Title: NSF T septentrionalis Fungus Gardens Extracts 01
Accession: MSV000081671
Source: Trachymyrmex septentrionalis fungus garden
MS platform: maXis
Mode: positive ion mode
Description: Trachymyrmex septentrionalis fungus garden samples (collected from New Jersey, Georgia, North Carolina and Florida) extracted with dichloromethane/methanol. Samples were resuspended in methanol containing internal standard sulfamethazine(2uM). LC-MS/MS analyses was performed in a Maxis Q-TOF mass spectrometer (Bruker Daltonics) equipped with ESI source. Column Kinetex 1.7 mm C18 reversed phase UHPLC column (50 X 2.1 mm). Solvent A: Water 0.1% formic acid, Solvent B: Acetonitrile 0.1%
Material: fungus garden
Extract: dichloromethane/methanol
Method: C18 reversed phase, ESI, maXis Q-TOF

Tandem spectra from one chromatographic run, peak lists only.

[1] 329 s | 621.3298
191.1823 (81) | 215.0612 (61) | 224.1027 (63) |
231.1362 (64) | 249.1087 (55) | 253.0710 (57) |
254.9232 (71) | 257.1512 (69) | 267.1120 (78) |
295.0931 (68) | 313.1015 (53) | 331.3008 (55) |
367.0501 (53) | 384.0311 (57) | 400.1013 (72) |
412.1696 (65) | 419.5135 (65) | 425.0566 (72) |
477.9798 (78) | 478.9576 (64) | 492.2939 (67) |
498.2196 (53) | 525.2545 (56) | 539.9960 (56) |
541.3076 (61) | 545.3411 (64) | 558.0191 (55) |
559.0208 (54) | 571.3180 (60) | 578.3470 (61) |
587.3651 (100) | 592.4008 (57) | 601.2892 (71) |
618.3674 (53) | 619.3086 (92) | 621.3342 (67)

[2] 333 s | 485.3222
173.1333 (51) | 175.1486 (20) | 176.1249 (17) |
178.0924 (17) | 189.1643 (45) | 191.1913 (18) |
203.1824 (27) | 205.1233 (19) | 210.1090 (20) |
210.1571 (19) | 211.1450 (26) | 217.1940 (23) |
219.1030 (19) | 219.1377 (54) | 221.1559 (19) |
233.1116 (23) | 233.1857 (33) | 242.1754 (17) |
248.1963 (20) | 261.1478 (17) | 295.0779 (18) |
299.1596 (20) | 301.2063 (20) | 311.1830 (18) |
318.2787 (42) | 320.2858 (34) | 346.2765 (78) |
347.2749 (37) | 364.2888 (100) | 366.3027 (36) |
392.2840 (63) | 413.7026 (17) | 423.3229 (44) |
471.2895 (20) | 483.3066 (35) | 485.3279 (19)

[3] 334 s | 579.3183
181.0966 (10) | 182.1290 (11) | 199.1408 (12) |
227.1339 (11) | 247.1638 (11) | 251.1282 (11) |
253.2001 (10) | 261.1464 (13) | 279.1238 (10) |
312.1156 (10) | 323.1813 (10) | 331.0857 (15) |
333.2184 (14) | 335.1800 (10) | 348.1059 (13) |
363.1651 (10) | 395.2167 (12) | 420.1610 (10) |
439.7168 (11) | 449.2895 (10) | 466.2528 (11) |
472.1077 (11) | 473.0804 (13) | 507.2734 (37) |
525.2883 (43) | 534.3109 (13) | 543.3069 (39) |
544.3040 (33) | 545.3055 (11) | 559.3062 (11) |
561.3106 (100) | 561.4444 (10) | 562.3180 (36) |
577.3218 (14) | 577.3858 (10) | 579.3191 (33)

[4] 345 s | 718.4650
198.0781 (9) | 213.2150 (10) | 251.2043 (9) |
260.0671 (11) | 268.2632 (16) | 275.1313 (10) |
285.1826 (11) | 314.2703 (57) | 327.1163 (10) |
329.1733 (10) | 331.1371 (25) | 331.1841 (9) |
332.2749 (21) | 333.2030 (100) | 334.2052 (16) |
335.2163 (39) | 337.0992 (11) | 337.2087 (10) |
387.2041 (17) | 388.2141 (13) | 389.1182 (10) |
409.1769 (72) | 451.0522 (9) | 476.8346 (12) |
509.7752 (11) | 516.9858 (9) | 522.3015 (10) |
579.3265 (10) | 601.0121 (10) | 601.2701 (11) |
608.9589 (11) | 670.3179 (13) | 683.0340 (10) |
686.7025 (10) | 703.0245 (10) | 715.3977 (17)

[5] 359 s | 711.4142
226.1544 (11) | 251.0961 (8) | 264.1154 (8) |
285.1425 (15) | 317.0694 (8) | 347.1921 (8) |
349.1996 (23) | 365.2033 (13) | 367.2166 (32) |
375.1788 (29) | 387.2090 (13) | 392.2256 (12) |
393.1150 (9) | 393.1913 (46) | 394.2078 (18) |
395.2502 (9) | 399.2348 (8) | 399.3041 (9) |
400.6617 (10) | 401.1600 (12) | 407.1017 (10) |
411.2049 (100) | 412.2151 (17) | 426.2546 (12) |
437.2572 (9) | 439.1331 (9) | 455.3650 (9) |
533.2198 (8) | 580.1736 (11) | 594.9631 (9) |
638.3516 (10) | 653.2679 (11) | 654.3564 (8) |
673.4559 (8) | 692.1891 (9) | 711.4104 (31)

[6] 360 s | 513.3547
187.1394 (7) | 189.1691 (6) | 193.1006 (4) |
213.1350 (5) | 217.1785 (6) | 220.1208 (4) |
225.0915 (5) | 231.0990 (5) | 233.1600 (4) |
240.1797 (5) | 253.1195 (6) | 263.1856 (4) |
277.1874 (5) | 281.1817 (5) | 295.1653 (6) |
300.8838 (5) | 331.1964 (12) | 333.1112 (6) |
336.0833 (4) | 375.1283 (5) | 384.2370 (5) |
399.2290 (5) | 418.2827 (6) | 422.7854 (4) |
454.2998 (8) | 475.0395 (4) | 478.1833 (4) |
481.1566 (5) | 481.3404 (5) | 483.2340 (4) |
489.2819 (4) | 499.2982 (7) | 510.3208 (5) |
511.2890 (4) | 511.3467 (14) | 513.3561 (100)

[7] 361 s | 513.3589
195.1184 (8) | 235.1411 (7) | 257.1886 (7) |
259.1700 (8) | 269.1681 (10) | 311.1087 (10) |
312.2070 (7) | 328.1878 (9) | 329.1692 (9) |
332.2497 (8) | 339.3076 (7) | 361.1282 (12) |
364.9794 (7) | 386.4709 (11) | 397.1998 (9) |
397.2393 (8) | 402.2303 (7) | 404.1591 (7) |
408.1506 (10) | 410.2362 (7) | 411.2099 (7) |
412.2351 (7) | 434.0799 (8) | 437.3027 (7) |
439.1843 (8) | 441.2222 (7) | 460.2071 (7) |
463.9784 (7) | 465.2827 (9) | 466.3220 (9) |
477.2672 (7) | 479.2726 (11) | 498.2555 (7) |
511.3087 (10) | 511.3329 (9) | 513.3549 (100)

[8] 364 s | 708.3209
209.1384 (7) | 253.0934 (7) | 266.1849 (9) |
267.1843 (9) | 275.1943 (9) | 299.2407 (5) |
337.1019 (45) | 343.1979 (7) | 348.0431 (5) |
348.1948 (6) | 357.1527 (6) | 360.2131 (6) |
363.2366 (6) | 371.2028 (6) | 377.2299 (7) |
381.1313 (6) | 391.0503 (6) | 392.2174 (7) |
393.2621 (7) | 395.0757 (5) | 408.0588 (10) |
408.1743 (7) | 413.1878 (7) | 528.2602 (10) |
531.4453 (5) | 574.3064 (7) | 588.2734 (15) |
589.2870 (11) | 590.2807 (5) | 599.1790 (6) |
605.3499 (8) | 648.2973 (66) | 648.3624 (8) |
649.3013 (17) | 686.9014 (6) | 708.3195 (100)

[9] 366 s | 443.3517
173.1020 (9) | 175.1134 (22) | 184.1194 (13) |
187.1113 (23) | 197.1343 (42) | 199.1434 (11) |
203.1414 (10) | 203.1830 (18) | 206.1972 (10) |
209.1363 (11) | 213.1355 (13) | 235.1444 (15) |
239.1406 (10) | 239.1802 (11) | 243.1765 (10) |
251.1736 (10) | 261.2203 (12) | 267.1700 (14) |
269.1967 (12) | 271.1693 (23) | 273.0284 (9) |
285.1867 (100) | 286.1879 (33) | 287.1956 (39) |
288.2050 (13) | 299.1956 (11) | 315.2310 (15) |
329.2647 (11) | 330.9872 (10) | 353.2043 (10) |
399.3240 (17) | 407.3286 (30) | 425.3398 (31) |
426.3446 (28) | 441.3333 (11) | 443.3568 (72)

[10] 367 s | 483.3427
169.0998 (11) | 199.1453 (17) | 209.1310 (14) |
211.1412 (23) | 213.0471 (14) | 217.1976 (15) |
237.1593 (14) | 245.2299 (12) | 257.1042 (15) |
257.1543 (16) | 259.2321 (22) | 271.1292 (14) |
271.1610 (14) | 273.0910 (16) | 273.2589 (19) |
281.1044 (21) | 288.0867 (18) | 289.1661 (16) |
291.2703 (19) | 299.1981 (15) | 312.9639 (14) |
339.1872 (16) | 355.1936 (15) | 367.9842 (13) |
369.1721 (13) | 406.7263 (21) | 409.2787 (13) |
423.2885 (19) | 425.2826 (20) | 437.3031 (15) |
439.2415 (12) | 451.2619 (15) | 465.2852 (15) |
481.3192 (21) | 481.3993 (17) | 483.3395 (100)

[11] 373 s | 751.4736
176.1123 (9) | 261.1033 (7) | 277.1377 (7) |
301.1762 (8) | 321.1621 (8) | 340.1441 (9) |
373.0875 (8) | 403.2715 (8) | 407.3400 (8) |
408.3104 (24) | 409.1622 (6) | 418.0892 (6) |
425.3332 (100) | 426.3422 (25) | 433.2703 (7) |
437.3396 (21) | 443.1774 (8) | 443.3505 (9) |
444.3639 (7) | 467.1562 (8) | 493.3348 (7) |
520.2902 (10) | 545.3839 (6) | 566.9143 (8) |
584.3982 (7) | 590.1489 (6) | 600.2293 (8) |
636.0765 (12) | 653.3688 (12) | 688.3612 (6) |
688.4366 (7) | 698.7908 (7) | 711.9503 (6) |
729.2838 (8) | 749.3827 (8) | 749.5338 (7)

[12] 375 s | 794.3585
184.1052 (11) | 217.0949 (14) | 260.0594 (9) |
288.0694 (11) | 292.2018 (10) | 295.2198 (11) |
304.1020 (10) | 318.1981 (8) | 337.2339 (9) |
338.2412 (14) | 391.0076 (9) | 405.1790 (13) |
423.1108 (10) | 433.1398 (9) | 466.2495 (12) |
475.2869 (9) | 476.1019 (9) | 497.3234 (10) |
505.1489 (9) | 555.2330 (10) | 619.2126 (8) |
629.4541 (12) | 635.1382 (11) | 638.2952 (11) |
649.3940 (9) | 674.3200 (13) | 678.2587 (15) |
713.2723 (10) | 719.0580 (8) | 721.2726 (12) |
734.3365 (68) | 735.3398 (13) | 754.3651 (9) |
756.2972 (9) | 790.4590 (9) | 794.3562 (100)

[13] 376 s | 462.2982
176.1459 (13) | 182.0567 (100) | 183.0655 (12) |
187.1243 (12) | 191.1078 (38) | 191.1379 (12) |
197.1320 (12) | 211.1447 (10) | 222.1332 (11) |
229.1207 (24) | 233.1130 (11) | 241.1618 (15) |
243.1823 (15) | 247.0573 (10) | 253.1970 (11) |
256.1755 (11) | 261.1632 (14) | 269.2186 (15) |
270.2035 (10) | 276.8942 (14) | 283.1204 (11) |
285.1783 (14) | 287.1968 (21) | 289.1553 (11) |
289.1991 (17) | 301.2123 (14) | 316.9675 (10) |
331.1339 (13) | 336.1271 (16) | 337.2714 (50) |
338.2838 (11) | 367.2477 (10) | 382.3141 (10) |
399.2459 (11) | 414.2595 (11) | 423.0457 (14)

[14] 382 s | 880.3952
227.1956 (6) | 240.1587 (5) | 296.0913 (5) |
301.1423 (5) | 308.9523 (6) | 318.2353 (5) |
341.1066 (6) | 359.2166 (5) | 377.2812 (6) |
378.2424 (5) | 391.2836 (5) | 403.2169 (5) |
450.3401 (5) | 465.2837 (6) | 480.2417 (6) |
483.2887 (5) | 499.3031 (5) | 505.2557 (6) |
513.5345 (5) | 521.2080 (5) | 602.6199 (6) |
627.8120 (6) | 629.3442 (5) | 631.7648 (6) |
667.1911 (5) | 694.5020 (6) | 732.2855 (6) |
753.2332 (5) | 760.3520 (5) | 761.3425 (5) |
820.3708 (21) | 821.3809 (13) | 822.3766 (6) |
825.3691 (5) | 878.5190 (5) | 880.3951 (100)

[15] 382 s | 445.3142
187.1407 (8) | 189.0663 (7) | 207.0653 (7) |
215.1723 (6) | 221.1850 (7) | 225.1656 (6) |
251.1805 (7) | 253.0627 (11) | 257.2250 (6) |
259.1238 (7) | 283.8658 (6) | 291.1023 (8) |
293.2190 (7) | 299.1527 (10) | 315.1989 (7) |
323.1298 (6) | 323.2371 (8) | 331.1668 (6) |
342.1983 (6) | 343.1520 (7) | 361.1791 (6) |
362.1916 (8) | 363.1927 (11) | 369.2429 (8) |
371.0855 (6) | 383.2904 (5) | 384.2182 (6) |
393.2487 (6) | 399.2346 (5) | 407.3178 (15) |
411.2874 (8) | 415.2806 (7) | 426.3410 (8) |
429.1119 (5) | 443.3133 (8) | 445.3138 (100)

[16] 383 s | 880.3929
209.1151 (5) | 267.2054 (5) | 273.1125 (5) |
318.2127 (5) | 329.1945 (5) | 341.1618 (5) |
375.1464 (5) | 391.2560 (9) | 395.1948 (5) |
479.2146 (6) | 497.1507 (5) | 500.8839 (6) |
516.2240 (6) | 516.2913 (11) | 530.2939 (5) |
533.3410 (5) | 534.3518 (5) | 547.2686 (5) |
557.7601 (5) | 560.1346 (5) | 571.2975 (6) |
603.2565 (5) | 607.3151 (7) | 609.0225 (6) |
624.2686 (6) | 692.9917 (5) | 700.3681 (5) |
702.4235 (6) | 760.3706 (9) | 760.4216 (5) |
762.2119 (5) | 820.3674 (33) | 820.4431 (7) |
849.4012 (5) | 878.4214 (7) | 880.3929 (100)

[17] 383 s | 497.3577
185.1318 (12) | 201.0973 (23) | 203.0867 (21) |
209.0984 (15) | 219.0128 (13) | 229.1201 (33) |
236.1511 (22) | 249.9537 (11) | 251.1259 (12) |
253.1529 (18) | 259.1159 (16) | 260.1711 (15) |
269.0637 (15) | 311.0562 (13) | 313.1807 (11) |
333.0457 (10) | 333.1436 (16) | 335.1592 (14) |
341.9348 (16) | 350.1731 (12) | 362.0637 (12) |
377.1862 (13) | 385.1875 (10) | 398.2258 (13) |
436.9510 (11) | 441.0637 (15) | 441.7878 (11) |
465.2832 (14) | 477.7682 (14) | 478.3180 (13) |
479.3065 (16) | 479.3370 (14) | 480.3578 (14) |
495.2961 (11) | 495.3435 (46) | 497.3617 (100)

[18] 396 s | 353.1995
181.0464 (7) | 182.1193 (17) | 183.1020 (15) |
200.1212 (8) | 200.1701 (15) | 201.1294 (19) |
231.1361 (13) | 237.1059 (16) | 242.1395 (9) |
249.1439 (15) | 263.0911 (16) | 263.1848 (15) |
294.2490 (13) | 295.2448 (17) | 309.3087 (16) |
312.2435 (10) | 317.1805 (67) | 318.1792 (17) |
334.3050 (17) | 335.1593 (20) | 335.1909 (100) |
336.1873 (12) | 337.2001 (12) | 339.1461 (11) |
349.0473 (11) | 350.1723 (11) | 350.2831 (6) |
351.1698 (12) | 353.1960 (42)

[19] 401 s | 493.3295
176.1242 (4) | 184.0733 (3) | 197.1398 (4) |
201.1621 (4) | 205.1193 (3) | 212.1343 (3) |
217.1260 (3) | 245.1520 (6) | 258.1049 (3) |
259.2079 (3) | 260.1324 (4) | 267.2023 (3) |
317.2085 (4) | 322.1527 (3) | 327.1784 (3) |
351.1787 (3) | 355.2116 (3) | 365.1276 (4) |
367.2253 (5) | 369.2480 (4) | 383.2562 (4) |
395.0912 (2) | 401.2560 (3) | 409.3311 (3) |
410.3615 (3) | 421.3032 (4) | 423.2651 (4) |
424.2679 (4) | 426.4894 (3) | 443.2697 (3) |
449.3271 (4) | 464.2966 (3) | 465.2291 (3) |
465.3317 (5) | 473.3956 (2) | 493.3264 (100)

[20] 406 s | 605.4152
165.0976 (15) | 175.1129 (31) | 177.0966 (21) |
192.1080 (24) | 195.1230 (16) | 199.1092 (18) |
201.1285 (24) | 202.1004 (15) | 203.1071 (36) |
205.1217 (78) | 206.1264 (31) | 218.1526 (17) |
219.1392 (17) | 231.1361 (22) | 233.1503 (21) |
239.2000 (18) | 240.0955 (15) | 255.1841 (16) |
280.2631 (15) | 283.1626 (21) | 341.2834 (15) |
343.2664 (19) | 373.2681 (15) | 385.2989 (20) |
395.3185 (21) | 413.3454 (52) | 414.3439 (24) |
423.3225 (16) | 441.3348 (100) | 442.3454 (51) |
525.3580 (17) | 565.3273 (18) | 569.3871 (15) |
579.2537 (28) | 602.3567 (16) | 603.3356 (15)

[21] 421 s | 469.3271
190.1175 (12) | 192.0943 (9) | 199.1460 (10) |
203.1796 (22) | 221.1479 (12) | 227.1048 (9) |
233.0694 (11) | 233.1534 (11) | 241.1632 (9) |
243.2135 (18) | 247.1190 (9) | 249.1442 (9) |
251.1960 (11) | 255.1620 (17) | 255.2053 (19) |
281.2278 (13) | 289.2389 (10) | 291.2023 (15) |
301.1494 (9) | 309.2220 (9) | 311.2360 (11) |
327.1925 (9) | 327.2290 (14) | 329.2403 (13) |
373.2842 (11) | 378.1988 (12) | 391.2972 (10) |
414.3127 (14) | 421.3374 (12) | 423.3184 (21) |
437.2742 (10) | 451.3207 (24) | 452.3256 (9) |
453.3387 (23) | 467.3446 (10) | 469.3285 (100)

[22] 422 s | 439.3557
179.0798 (15) | 185.1304 (24) | 189.1592 (24) |
191.1733 (18) | 193.0956 (13) | 195.1346 (26) |
197.1344 (19) | 203.1360 (17) | 204.1742 (16) |
207.1743 (100) | 208.1764 (13) | 213.1652 (28) |
215.1370 (14) | 215.1824 (18) | 217.1612 (24) |
227.1762 (17) | 243.1791 (17) | 245.2215 (15) |
255.1743 (22) | 264.1910 (13) | 267.0441 (14) |
267.1761 (16) | 267.2121 (21) | 269.2227 (21) |
270.2454 (19) | 287.1948 (17) | 291.1659 (14) |
355.2936 (23) | 358.2815 (16) | 383.3401 (16) |
401.1864 (19) | 420.7758 (18) | 421.2719 (14) |
423.3258 (14) | 437.2047 (13) | 439.3535 (45)

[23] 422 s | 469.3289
174.1365 (4) | 189.0877 (7) | 197.1277 (5) |
199.1532 (8) | 203.1451 (6) | 203.1794 (4) |
205.1928 (6) | 212.1253 (6) | 213.1260 (7) |
217.1574 (4) | 227.0611 (7) | 227.1371 (5) |
237.1735 (4) | 247.1478 (6) | 249.1638 (5) |
251.1361 (5) | 261.1509 (5) | 272.1585 (6) |
274.1689 (7) | 279.1867 (5) | 282.8397 (4) |
283.0644 (5) | 283.1995 (5) | 285.1792 (5) |
293.0055 (6) | 298.2214 (6) | 339.1390 (7) |
374.9011 (5) | 376.2696 (5) | 395.2612 (4) |
405.3112 (9) | 411.1739 (4) | 423.3286 (26) |
435.3219 (4) | 467.3096 (5) | 469.3268 (100)

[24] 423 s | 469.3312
173.1352 (5) | 175.1568 (5) | 185.1304 (5) |
188.1393 (4) | 191.1749 (7) | 199.1494 (7) |
202.0811 (5) | 204.1013 (4) | 205.1283 (6) |
205.1589 (9) | 219.1432 (6) | 231.1808 (4) |
233.1539 (11) | 244.2186 (4) | 268.2177 (8) |
272.2113 (5) | 278.2006 (4) | 301.2141 (5) |
309.2162 (5) | 313.2200 (6) | 315.2034 (4) |
315.2374 (5) | 317.2140 (8) | 327.2249 (5) |
395.2653 (6) | 396.0225 (7) | 405.3089 (11) |
409.3174 (4) | 423.3241 (28) | 424.3460 (8) |
427.0656 (5) | 431.0408 (5) | 435.2842 (5) |
467.3014 (7) | 467.3988 (5) | 469.3279 (100)

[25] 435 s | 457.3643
169.1002 (7) | 189.1609 (11) | 190.0959 (3) |
195.1756 (3) | 199.1096 (4) | 201.1598 (7) |
203.1411 (4) | 213.1681 (8) | 219.0909 (4) |
227.1799 (5) | 233.1536 (7) | 236.1671 (4) |
237.1917 (4) | 241.2027 (5) | 243.1315 (5) |
245.1888 (4) | 248.2041 (4) | 273.1845 (4) |
281.1411 (4) | 294.8615 (4) | 295.2424 (5) |
310.3028 (6) | 364.1400 (5) | 375.2623 (4) |
388.0959 (4) | 390.2470 (4) | 395.2621 (4) |
413.2146 (3) | 413.2986 (5) | 423.3226 (4) |
425.3300 (4) | 438.3344 (4) | 439.3148 (8) |
452.2400 (4) | 455.2747 (100) | 455.3512 (18)

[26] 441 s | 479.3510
188.1457 (12) | 189.1247 (20) | 191.1108 (11) |
201.1268 (13) | 203.0899 (11) | 205.1202 (9) |
207.1277 (13) | 216.1372 (10) | 217.1120 (6) |
229.1225 (16) | 229.1557 (20) | 235.1477 (10) |
245.1098 (12) | 245.1626 (15) | 271.0791 (4) |
271.2266 (11) | 273.1430 (12) | 283.2099 (8) |
285.1848 (14) | 305.2893 (11) | 311.2037 (9) |
331.1675 (9) | 339.2409 (12) | 366.3387 (12) |
384.3315 (12) | 384.9678 (9) | 391.3096 (11) |
411.2821 (7) | 418.1312 (15) | 444.0954 (11) |
461.3766 (9) | 462.4771 (17) | 477.3345 (24) |
479.3482 (100)

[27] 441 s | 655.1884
189.0988 (12) | 191.0364 (11) | 209.1012 (11) |
216.1617 (12) | 217.1622 (12) | 219.1372 (13) |
225.1662 (15) | 233.0953 (12) | 241.1605 (13) |
245.1501 (15) | 247.1275 (10) | 251.1743 (11) |
273.1617 (10) | 273.2203 (11) | 315.1977 (10) |
413.2662 (17) | 434.2888 (10) | 474.2207 (12) |
507.2736 (16) | 524.1154 (12) | 570.2418 (10) |
595.1655 (100) | 595.4317 (22) | 596.1699 (22) |
597.1620 (52) | 597.2516 (12) | 598.1617 (18) |
599.1472 (14) | 610.1598 (11) | 626.1418 (16) |
630.1729 (14) | 637.4349 (13) | 638.5179 (11) |
653.3066 (53) | 653.4053 (14) | 653.4322 (15)

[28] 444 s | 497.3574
177.1311 (5) | 187.1544 (10) | 195.0945 (5) |
199.1421 (6) | 199.8771 (5) | 209.1321 (7) |
217.1204 (5) | 222.9666 (7) | 228.1094 (5) |
237.1283 (4) | 254.8792 (8) | 261.1114 (5) |
268.2090 (4) | 276.1224 (6) | 285.1767 (4) |
309.2666 (5) | 317.1825 (5) | 337.1922 (5) |
340.2107 (8) | 371.2675 (5) | 381.3120 (5) |
387.3006 (5) | 395.9124 (5) | 418.3162 (6) |
423.3906 (4) | 447.2937 (4) | 459.3258 (6) |
462.2990 (4) | 463.3214 (8) | 464.2296 (4) |
479.3158 (5) | 480.3662 (5) | 494.2778 (5) |
494.3386 (6) | 495.3417 (12) | 497.3585 (100)

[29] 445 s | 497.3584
181.0822 (3) | 203.1378 (3) | 210.1104 (3) |
213.1253 (4) | 217.1879 (6) | 229.1149 (5) |
245.1161 (5) | 261.1812 (8) | 265.1750 (6) |
269.1081 (3) | 270.2727 (3) | 279.0873 (3) |
313.2105 (3) | 314.1181 (2) | 315.0786 (3) |
333.1653 (4) | 345.1727 (5) | 355.2140 (3) |
358.0518 (5) | 361.2914 (4) | 364.1491 (6) |
370.1558 (3) | 372.2671 (4) | 381.1426 (3) |
388.3579 (4) | 393.2617 (3) | 432.4114 (4) |
434.2477 (3) | 436.2857 (3) | 436.8045 (4) |
457.3143 (3) | 463.3137 (10) | 481.3545 (5) |
483.1398 (3) | 495.3425 (13) | 497.3575 (100)

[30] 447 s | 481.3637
179.0680 (7) | 184.1135 (8) | 187.1443 (7) |
189.1642 (9) | 191.1159 (7) | 201.1262 (9) |
207.0511 (9) | 210.1718 (7) | 215.1671 (7) |
226.1667 (8) | 227.0576 (8) | 235.1499 (5) |
253.1122 (11) | 260.1713 (7) | 269.1907 (6) |
269.2394 (7) | 297.0904 (5) | 304.0460 (5) |
312.2316 (6) | 328.0456 (6) | 343.2557 (8) |
359.2721 (8) | 371.2109 (5) | 385.2260 (7) |
393.2737 (7) | 408.8228 (7) | 416.3857 (7) |
421.2994 (8) | 435.0082 (8) | 435.2867 (10) |
462.2725 (7) | 466.3602 (6) | 473.2916 (5) |
479.2478 (9) | 479.3230 (14) | 481.3652 (100)

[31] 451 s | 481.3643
191.1424 (3) | 191.1793 (2) | 193.1610 (3) |
196.1336 (2) | 203.2178 (2) | 210.1116 (3) |
213.1631 (2) | 214.1660 (2) | 217.1187 (3) |
219.1338 (4) | 243.1359 (2) | 257.1013 (3) |
259.2045 (2) | 267.1338 (2) | 269.2209 (2) |
283.2020 (4) | 283.2296 (4) | 299.1637 (2) |
321.1859 (4) | 331.1030 (3) | 341.2176 (2) |
341.3105 (2) | 352.1760 (2) | 397.1895 (3) |
411.2581 (2) | 423.3503 (2) | 445.3370 (4) |
447.3272 (4) | 451.2715 (3) | 455.3039 (2) |
462.9485 (2) | 478.3495 (3) | 479.2589 (2) |
479.3058 (2) | 479.3525 (15) | 481.3636 (100)

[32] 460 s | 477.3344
179.1037 (12) | 187.1548 (7) | 197.1318 (9) |
199.1534 (11) | 200.0902 (11) | 201.1498 (7) |
210.1385 (12) | 213.0488 (9) | 220.8223 (7) |
227.1475 (10) | 230.0824 (6) | 248.2284 (9) |
259.1248 (8) | 274.2497 (7) | 282.1813 (10) |
289.1364 (8) | 291.2614 (5) | 293.2229 (11) |
326.2973 (9) | 335.1863 (14) | 336.2222 (6) |
347.1766 (8) | 347.3032 (12) | 370.2864 (9) |
371.2284 (7) | 374.1733 (7) | 381.7241 (8) |
390.1911 (12) | 396.3360 (6) | 401.0647 (8) |
410.3500 (7) | 412.1176 (8) | 443.3380 (8) |
446.3790 (7) | 475.3380 (8) | 477.3368 (100)

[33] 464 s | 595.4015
202.1632 (6) | 219.0407 (5) | 243.2269 (5) |
250.1537 (5) | 255.2333 (5) | 268.0793 (5) |
268.2128 (6) | 269.2465 (5) | 271.1674 (6) |
279.1389 (5) | 287.2273 (5) | 301.1983 (5) |
311.2927 (5) | 317.1779 (100) | 318.1757 (32) |
319.1934 (5) | 335.1890 (100) | 336.1905 (25) |
337.1949 (5) | 343.1809 (5) | 345.2177 (5) |
347.1497 (6) | 353.2078 (7) | 357.2427 (8) |
359.2325 (6) | 364.1933 (5) | 369.1865 (5) |
397.2698 (5) | 421.3529 (5) | 497.3051 (5) |
548.2299 (5) | 551.2559 (11) | 554.2902 (6) |
575.3650 (5) | 577.3595 (5) | 593.3449 (5)

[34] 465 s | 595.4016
184.1356 (9) | 199.1487 (12) | 223.0923 (9) |
242.1961 (10) | 243.2132 (8) | 244.0754 (10) |
247.1530 (9) | 255.2270 (10) | 275.2558 (10) |
293.1355 (8) | 313.0611 (8) | 313.0845 (9) |
317.1796 (56) | 318.1868 (17) | 320.2097 (9) |
327.4059 (8) | 335.1876 (100) | 335.3205 (9) |
336.1934 (17) | 338.1191 (9) | 343.0490 (10) |
343.2390 (19) | 344.1862 (8) | 358.2017 (9) |
365.2758 (9) | 423.2324 (9) | 431.0771 (9) |
467.3249 (9) | 482.3492 (11) | 489.2879 (8) |
522.2253 (10) | 551.2634 (10) | 552.2679 (10) |
563.3609 (9) | 593.3350 (17) | 593.3719 (13)

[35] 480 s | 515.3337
173.0936 (3) | 203.1782 (10) | 205.1893 (7) |
227.1358 (8) | 229.1156 (5) | 231.1283 (5) |
244.1356 (7) | 259.1567 (6) | 278.2225 (5) |
286.1353 (5) | 289.2413 (5) | 297.2235 (5) |
313.1764 (5) | 370.3504 (5) | 374.3514 (3) |
379.2509 (5) | 383.1559 (5) | 387.1590 (4) |
394.3140 (6) | 399.1446 (6) | 400.2945 (4) |
411.3555 (5) | 417.3336 (4) | 417.7729 (5) |
431.3058 (4) | 453.3328 (4) | 475.3230 (5) |
478.3829 (4) | 479.3434 (5) | 479.3916 (5) |
480.3097 (6) | 484.3475 (4) | 511.5269 (4) |
513.2947 (3) | 513.4158 (4) | 515.3329 (100)

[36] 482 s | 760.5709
184.0749 (100) | 199.1451 (24) | 202.0889 (21) |
206.1070 (17) | 216.1837 (17) | 219.2048 (18) |
223.1493 (18) | 229.1154 (18) | 241.1983 (15) |
243.1724 (16) | 253.0479 (18) | 259.1673 (15) |
271.1842 (22) | 292.2408 (16) | 317.2098 (21) |
322.2046 (22) | 331.2311 (17) | 386.2437 (16) |
412.1844 (17) | 434.1255 (16) | 455.2375 (17) |
457.2080 (18) | 471.2684 (16) | 483.2932 (19) |
491.3621 (21) | 504.3443 (15) | 510.3453 (16) |
531.0161 (20) | 543.3353 (18) | 575.5109 (18) |
613.4714 (16) | 655.4195 (19) | 701.4352 (25) |
724.4619 (26) | 724.6489 (17) | 757.4609 (23)

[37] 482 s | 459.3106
173.0952 (16) | 175.1082 (16) | 177.1690 (18) |
186.1323 (15) | 187.1013 (15) | 187.1457 (17) |
191.1087 (100) | 191.1759 (16) | 198.1029 (31) |
201.1610 (28) | 202.1353 (18) | 203.1524 (16) |
204.1411 (16) | 207.2104 (16) | 213.1338 (15) |
217.1270 (15) | 219.2073 (16) | 227.1370 (16) |
231.1379 (25) | 241.1973 (26) | 245.1511 (47) |
250.1341 (17) | 255.2186 (20) | 264.1927 (15) |
269.2238 (20) | 297.2484 (18) | 315.2304 (66) |
316.2370 (15) | 317.2417 (15) | 325.2566 (21) |
397.3380 (19) | 411.3619 (17) | 420.1763 (16) |
441.3438 (16) | 456.3473 (16) | 459.3066 (87)

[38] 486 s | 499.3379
190.1357 (6) | 191.1804 (8) | 193.0863 (7) |
213.0431 (5) | 219.0925 (5) | 236.1684 (4) |
244.2191 (8) | 245.1199 (6) | 254.1202 (5) |
257.1086 (3) | 260.0424 (7) | 276.1600 (5) |
281.2326 (7) | 303.7973 (6) | 309.1458 (6) |
313.2081 (3) | 319.1906 (4) | 432.2870 (8) |
439.3307 (4) | 440.1745 (7) | 461.0065 (2) |
464.3535 (3) | 465.3286 (12) | 466.3243 (4) |
467.3324 (3) | 479.3353 (5) | 486.8774 (3) |
496.3438 (4) | 497.2310 (3) | 497.2972 (15) |
497.3854 (4) | 499.3374 (100)

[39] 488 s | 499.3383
189.1276 (2) | 189.1749 (3) | 199.1628 (2) |
201.1664 (2) | 203.1810 (2) | 206.1022 (3) |
206.1988 (2) | 219.1242 (2) | 229.1133 (2) |
229.1938 (2) | 230.1130 (2) | 238.1726 (2) |
246.1503 (2) | 253.1498 (2) | 257.1616 (2) |
259.1652 (2) | 262.0876 (2) | 270.2420 (2) |
271.1692 (3) | 275.2148 (2) | 277.2122 (3) |
296.2544 (2) | 318.2116 (2) | 325.2068 (2) |
334.2241 (2) | 352.3958 (3) | 381.2925 (2) |
387.2468 (3) | 398.3456 (2) | 403.2458 (2) |
422.0750 (2) | 434.3199 (2) | 465.3398 (2) |
481.3447 (4) | 497.3588 (3) | 499.3399 (100)

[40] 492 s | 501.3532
165.0992 (3) | 181.0859 (5) | 195.0635 (5) |
201.1279 (6) | 201.1624 (5) | 208.1373 (8) |
213.1622 (6) | 215.1454 (5) | 219.1022 (6) |
229.1144 (6) | 239.1417 (7) | 263.1653 (7) |
265.1358 (5) | 268.0716 (6) | 282.2207 (8) |
301.1496 (5) | 317.1989 (6) | 351.1720 (6) |
356.3364 (4) | 377.2189 (7) | 387.2107 (3) |
439.3582 (5) | 463.3149 (4) | 463.3575 (4) |
466.3384 (5) | 469.3545 (4) | 470.2998 (6) |
481.3384 (5) | 486.3617 (4) | 498.3682 (3) |
499.2719 (5) | 499.3447 (6) | 501.3556 (100)
